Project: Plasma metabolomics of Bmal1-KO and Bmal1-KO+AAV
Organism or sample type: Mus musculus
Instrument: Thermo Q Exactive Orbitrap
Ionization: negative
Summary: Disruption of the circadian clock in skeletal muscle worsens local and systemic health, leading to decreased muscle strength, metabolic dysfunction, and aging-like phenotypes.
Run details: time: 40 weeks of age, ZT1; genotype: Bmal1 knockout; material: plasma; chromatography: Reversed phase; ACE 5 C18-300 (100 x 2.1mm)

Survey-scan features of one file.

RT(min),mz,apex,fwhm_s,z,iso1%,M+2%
11.43,214.072,2.1e5,3,1,12,-
11.44,255.160,1.3e5,4,1,18,-
11.44,255.121,3.8e5,3,1,13,2
11.46,251.092,1.1e5,3,1,16,-
11.46,144.962,2.6e5,3,1,8,62
11.46,192.945,1.9e5,3,1,9,-
11.47,256.939,3.8e5,3,1,9,66
11.48,250.145,6.2e5,3,1,16,2
11.48,301.120,1.0e5,13,1,18,-
11.49,580.325,3.3e5,3,1,30,9
11.52,400.098,6.7e5,2,1,20,-
11.52,349.101,3.0e5,3,-,-,-
11.52,245.118,2.3e5,2,1,11,-
11.52,285.207,1.8e5,2,1,14,-
11.52,376.137,1.6e5,1,-,-,-
11.52,468.086,1.5e5,1,-,-,-
11.52,394.081,2.8e5,2,1,23,-
11.52,348.085,2.0e5,2,-,-,-
11.52,378.103,1.2e5,1,-,-,-
11.52,322.082,5.3e5,5,1,21,32
11.52,538.241,1.2e5,3,-,-,-
11.53,619.224,3.1e5,3,1,33,-
11.53,613.207,1.0e5,2,-,-,-
11.53,215.010,1.7e5,1,-,-,-
11.53,189.775,4.4e5,1,-,-,-
11.53,221.082,2.9e5,3,-,-,-
11.53,799.449,1.2e5,2,-,-,-
11.54,103.055,1.5e5,2,-,-,-
11.54,300.102,5.0e5,3,-,-,-
11.54,567.210,3.8e5,2,-,-,-
11.54,832.332,2.6e5,2,-,-,-
11.54,310.130,2.3e5,2,-,-,-
11.54,189.828,2.1e5,3,-,-,-
11.55,98.995,2.8e5,2,-,-,-
11.55,146.061,1.6e5,1,-,-,-
11.55,190.324,7.8e5,2,-,-,-
11.55,189.783,5.0e5,2,-,-,-
11.55,264.571,3.1e5,2,-,-,-
11.55,190.275,1.7e5,2,-,-,-
11.55,877.361,5.3e5,3,1,56,17
11.55,302.097,1.7e5,3,-,-,-
11.56,118.066,2.6e5,3,-,-,-
11.56,606.221,2.1e5,1,-,-,-
11.56,315.180,1.4e5,3,-,-,-
11.56,955.379,1.4e5,1,1,91,-
11.57,142.066,9.0e5,2,-,-,-
11.57,571.274,1.8e5,2,-,-,-
11.57,186.056,7.4e5,3,1,14,-
11.57,916.372,3.1e5,2,1,69,-
11.57,361.093,2.4e5,3,-,-,-
11.57,211.135,2.4e5,4,-,-,-
11.58,130.066,1.4e5,2,-,-,-
11.58,143.069,1.2e5,2,-,-,-
11.58,339.110,1.3e5,3,-,-,-
11.58,147.030,1.1e5,127,-,-,-
11.59,433.092,1.3e5,2,-,-,-
11.59,658.236,1.0e5,2,-,-,-
11.60,250.144,1.7e5,2,-,-,-
11.60,213.150,1.3e5,3,-,-,-
11.60,439.110,2.2e5,3,1,24,-
11.60,468.086,1.1e5,3,1,25,-
11.60,376.137,1.4e5,2,1,20,-
11.60,473.326,1.1e5,2,1,33,-
11.61,215.010,2.0e5,2,-,-,-
11.62,387.286,3.7e5,3,1,22,3
11.62,141.050,1.1e5,63,-,-,-
11.63,265.142,1.9e5,3,1,17,-
11.64,249.113,1.6e5,3,1,19,-
11.66,221.118,4.5e5,3,1,15,-
11.66,289.105,2.9e5,3,1,15,-
11.66,357.093,1.1e5,3,1,16,-
11.67,179.071,7.5e5,3,1,8,-
11.67,247.058,2.6e5,3,1,11,-
11.67,183.102,1.5e5,6,1,12,-
11.70,269.137,1.2e5,3,1,17,-
11.71,185.118,1.5e5,5,-,-,-
11.73,242.943,1.6e5,82,-,-,-
11.75,180.103,1.4e5,3,1,11,-
11.75,319.116,1.1e5,4,1,16,-
11.75,251.092,6.3e5,3,1,17,-
11.75,207.102,5.0e5,3,1,16,-
11.75,604.325,2.3e5,3,1,30,-
11.76,229.181,1.5e5,3,1,12,-
11.77,272.017,2.0e5,4,1,13,-
11.77,255.160,1.8e5,4,1,16,-
11.77,628.325,1.4e5,3,1,36,9
11.77,323.014,1.3e5,4,1,14,-
11.77,265.108,1.1e5,4,1,14,-
11.77,397.069,1.0e5,3,1,26,-
11.78,255.027,5.2e5,4,1,15,2
11.78,187.040,4.6e5,4,1,13,-
11.78,253.144,4.3e5,3,1,14,-
11.78,309.170,3.9e5,3,1,19,-
11.79,516.273,2.9e5,3,1,29,6
11.79,298.184,2.1e5,3,-,-,-
11.80,517.317,1.7e5,3,1,36,9
11.80,158.978,4.5e5,89,-,-,-
11.80,223.134,1.4e5,3,1,16,-
11.81,540.273,4.0e5,3,1,32,6
11.81,580.325,1.7e5,3,1,31,10
11.83,240.160,1.7e5,4,1,12,-
11.85,672.312,1.4e5,3,1,35,11
11.85,628.325,8.6e5,3,1,34,8
11.86,233.027,2.8e5,3,1,13,4
11.87,196.984,7.8e5,17,-,-,-
11.87,178.994,2.8e5,17,-,-,-
11.87,445.296,1.0e5,3,1,29,-
11.88,180.973,3.8e5,84,-,-,-
11.88,215.165,1.1e5,5,1,12,-
11.89,252.160,5.2e5,4,1,14,2
11.89,241.144,1.6e5,3,1,13,-
11.89,193.087,3.6e5,3,1,13,-
11.92,253.144,3.0e5,3,1,16,-
11.92,311.186,3.5e5,3,1,18,-
11.92,187.134,3.4e5,4,1,12,-
11.93,376.225,3.7e5,3,1,22,3
11.96,487.342,1.1e5,3,1,34,-
11.96,311.223,5.0e5,3,1,19,2
11.98,249.077,2.5e5,3,1,16,-
11.99,102.956,1.8e5,84,-,-,-
12.00,113.989,1.3e5,92,-,-,-
12.01,248.960,3.5e5,83,1,5,-
12.02,239.165,2.0e5,3,1,15,-
12.03,316.947,2.0e5,77,-,-,-
12.03,606.341,1.5e5,3,1,35,-
12.03,305.082,1.3e5,4,1,20,-
12.03,293.143,2.2e5,5,-,-,-
12.06,411.322,2.5e5,3,1,27,5
12.07,401.294,1.2e5,3,1,25,32
12.08,265.144,2.4e5,4,1,15,-
12.08,333.132,1.1e5,4,-,-,-
12.11,279.158,2.3e5,3,1,15,-
12.13,201.149,3.1e5,3,1,12,-
12.15,378.239,3.2e5,3,1,23,4
12.15,255.160,1.5e5,3,1,17,-
12.15,281.137,2.8e5,3,1,15,-
12.16,251.129,1.7e5,6,1,18,-
12.19,524.278,2.2e5,4,1,35,8
12.19,313.238,1.6e5,3,1,20,-
12.20,630.341,1.2e5,3,1,38,-
12.22,177.092,2.0e5,3,1,10,-
12.22,199.134,1.7e5,3,1,12,-
12.22,236.142,2.6e5,3,-,-,-
12.22,241.181,1.4e5,4,1,14,-
12.22,273.207,1.0e5,3,1,18,-
12.23,361.163,3.0e5,3,1,20,-
12.23,395.243,1.1e5,3,1,24,-
12.23,236.105,1.1e5,3,1,15,-
12.25,267.160,1.3e5,3,1,19,-
12.26,385.223,2.2e5,3,1,24,-
12.28,239.165,3.2e5,3,1,14,-
12.28,309.170,5.1e5,3,1,19,-
12.28,237.149,4.0e5,3,1,17,-
12.28,515.301,1.1e5,3,1,28,14
12.28,347.111,1.0e5,4,1,21,-
12.29,279.123,4.2e5,3,1,16,-
12.29,140.986,1.1e5,90,-,-,-
12.30,243.196,3.4e5,3,1,15,-
12.31,265.144,5.0e5,5,1,18,-
12.31,207.139,3.5e5,5,1,15,-
12.31,333.132,2.6e5,5,1,19,3
12.33,241.181,1.2e5,3,1,16,-
12.33,500.278,1.3e5,4,1,31,-
12.37,381.226,2.3e5,3,1,24,-
12.38,215.165,4.1e5,3,1,13,-
12.38,524.278,1.5e5,4,1,32,-
12.44,536.299,1.7e5,3,1,30,7
12.44,265.108,1.5e5,4,1,19,-
12.44,663.276,1.0e5,3,1,33,9
12.46,267.196,1.2e5,3,1,19,-
12.47,500.278,1.0e5,4,1,29,-
12.48,687.276,2.9e5,3,1,34,9
12.48,309.170,1.0e5,5,-,-,-
12.49,241.181,1.3e5,3,1,13,-
12.50,391.285,2.9e5,3,1,26,5
12.50,437.290,1.3e5,3,1,31,-
12.51,512.299,4.3e5,3,1,26,5
12.51,446.229,1.1e5,3,1,28,-
12.52,643.288,2.4e5,3,1,35,8
12.53,474.262,5.3e5,3,1,27,-
12.54,313.238,6.5e5,3,1,20,2
12.57,498.262,2.4e5,3,1,27,-
12.57,129.976,1.8e5,61,-,-,-
12.58,271.191,8.5e5,3,1,16,2
12.58,293.174,1.3e5,3,1,17,-
12.59,663.276,1.6e5,3,1,32,8
12.59,239.165,1.1e5,4,1,17,-
12.61,309.170,1.3e5,3,1,18,-
12.62,215.165,2.0e5,4,1,14,-
12.62,687.276,4.7e5,3,1,36,9
12.62,488.238,2.2e5,6,1,26,-
12.63,283.191,1.3e5,4,1,19,-
12.63,464.276,1.5e5,5,1,26,-
12.64,437.240,3.1e5,4,1,24,4
12.64,643.288,4.4e5,3,1,35,-
12.64,785.473,2.2e5,3,1,55,45
12.64,241.181,1.2e5,5,1,18,-
12.65,450.262,1.4e5,3,1,30,-
12.65,227.165,1.2e5,6,1,15,-
12.67,586.314,6.3e5,3,1,34,-
